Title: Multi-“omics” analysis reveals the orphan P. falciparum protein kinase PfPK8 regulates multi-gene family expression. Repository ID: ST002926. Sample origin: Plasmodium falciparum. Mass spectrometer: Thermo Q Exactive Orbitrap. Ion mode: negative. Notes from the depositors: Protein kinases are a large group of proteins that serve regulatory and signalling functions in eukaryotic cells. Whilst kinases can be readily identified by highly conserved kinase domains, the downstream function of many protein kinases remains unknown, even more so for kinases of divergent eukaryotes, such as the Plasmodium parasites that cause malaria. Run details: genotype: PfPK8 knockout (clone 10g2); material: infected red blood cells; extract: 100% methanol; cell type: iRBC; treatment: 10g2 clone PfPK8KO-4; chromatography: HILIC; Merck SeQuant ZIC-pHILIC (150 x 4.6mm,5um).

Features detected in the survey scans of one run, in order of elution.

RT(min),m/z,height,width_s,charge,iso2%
12.90,490.306,4.0e5,65,-,-
12.90,407.224,6.6e4,19,-,-
12.90,720.062,5.0e4,10,-,-
12.90,406.210,4.8e4,11,-,-
12.90,940.643,4.6e4,9,1,-
12.90,234.015,4.6e4,7,-,-
12.91,254.000,1.2e5,11,-,-
12.91,176.076,7.6e4,17,-,-
12.91,287.041,6.1e4,10,-,-
12.91,449.113,5.7e4,8,-,-
12.91,487.380,4.7e4,14,-,-
12.93,213.186,4.7e4,10,-,-
12.95,238.025,2.7e5,11,1,37
12.95,373.208,1.1e5,17,-,-
12.95,113.002,9.5e4,6,-,-
12.95,188.056,9.2e4,11,-,-
12.95,491.307,8.6e4,22,-,-
12.95,187.061,7.3e4,17,-,-
12.95,119.050,6.5e4,68,-,-
12.95,474.256,6.5e4,13,1,-
12.95,303.084,5.4e4,9,-,-
12.96,233.031,7.0e4,10,-,-
12.96,412.147,6.1e4,14,-,-
12.96,142.051,5.7e4,42,-,-
12.96,185.082,5.2e4,35,-,-
12.98,171.103,1.1e5,79,-,-
12.98,383.123,9.4e4,7,-,-
12.98,391.154,7.0e4,11,-,-
12.98,260.007,5.2e4,6,-,-
12.99,99.045,5.7e4,44,-,-
13.03,202.049,2.9e5,11,-,-
13.03,191.067,1.6e5,22,-,-
13.03,218.022,8.0e4,12,-,-
13.03,355.198,5.4e4,13,-,-
13.04,269.249,6.4e4,71,-,-
13.04,242.041,5.9e4,9,-,-
13.04,197.054,5.5e4,13,-,-
13.07,311.100,4.9e4,13,-,-
13.09,664.117,1.3e5,14,-,-
13.09,144.976,1.0e5,59,-,-
13.09,369.251,8.2e4,38,-,-
13.09,251.065,4.7e4,22,-,-
13.11,340.059,4.9e4,12,-,-
13.12,312.082,8.9e4,14,-,-
13.12,210.088,7.0e4,15,-,-
13.14,123.902,4.0e5,153,-,-
13.14,125.900,2.6e5,104,-,-
13.14,143.083,1.5e5,63,-,-
13.14,131.035,7.8e4,71,-,-
13.14,90.971,5.1e4,30,-,-
13.16,112.994,3.9e5,7,-,-
13.16,268.105,2.8e5,16,1,-
13.16,211.001,1.5e5,14,-,-
13.16,364.119,1.1e5,13,-,-
13.16,250.081,1.1e5,13,-,-
13.16,524.059,4.8e4,11,-,-
13.17,112.979,2.0e5,8,-,-
13.17,241.156,1.5e5,61,-,-
13.17,193.051,5.5e4,33,-,-
13.17,475.150,5.1e4,16,-,-
13.19,195.051,3.5e5,16,1,-
13.19,487.255,1.7e5,13,-,-
13.19,511.111,1.5e5,13,-,-
13.19,149.082,5.0e4,20,-,-
13.21,662.102,3.0e5,31,-,-
13.21,678.500,2.4e5,63,-,-
13.21,116.960,1.2e5,57,-,-
13.21,646.107,1.2e5,12,1,-
13.21,399.250,1.2e5,58,-,-
13.21,160.949,7.7e4,31,-,-
13.21,157.087,4.8e4,23,-,-
13.22,100.986,2.6e5,58,-,-
13.24,112.978,3.0e5,15,-,-
13.24,262.076,5.2e4,31,-,-
13.26,516.231,2.9e5,13,1,-
13.26,226.164,9.6e4,63,-,-
13.26,510.268,8.0e4,11,-,-
13.26,257.612,7.0e4,14,-,-
13.27,165.040,4.5e5,15,-,-
13.27,740.496,3.9e5,54,1,-
13.27,122.968,7.6e4,28,-,-
13.27,632.172,6.6e4,63,-,-
13.29,663.105,8.5e4,30,-,-
13.29,858.844,5.0e4,11,-,-
13.31,345.141,8.5e4,16,-,-
13.31,540.053,7.1e4,28,-,-
13.32,164.039,3.8e5,11,-,-
13.32,213.161,1.3e5,67,1,-
13.32,344.033,1.1e5,19,1,-
13.32,253.081,1.1e5,11,-,-
13.32,635.142,7.8e4,12,1,-
13.32,679.503,6.9e4,38,-,-
13.34,103.015,7.9e4,68,-,-
13.36,412.031,9.2e4,41,-,-
13.36,909.603,7.3e4,13,-,-
13.36,859.345,4.8e4,14,-,-
13.38,350.042,8.4e4,18,-,-
13.38,329.062,6.1e4,23,-,-
13.39,444.246,1.5e5,16,1,-
13.39,112.997,1.2e5,5,-,-
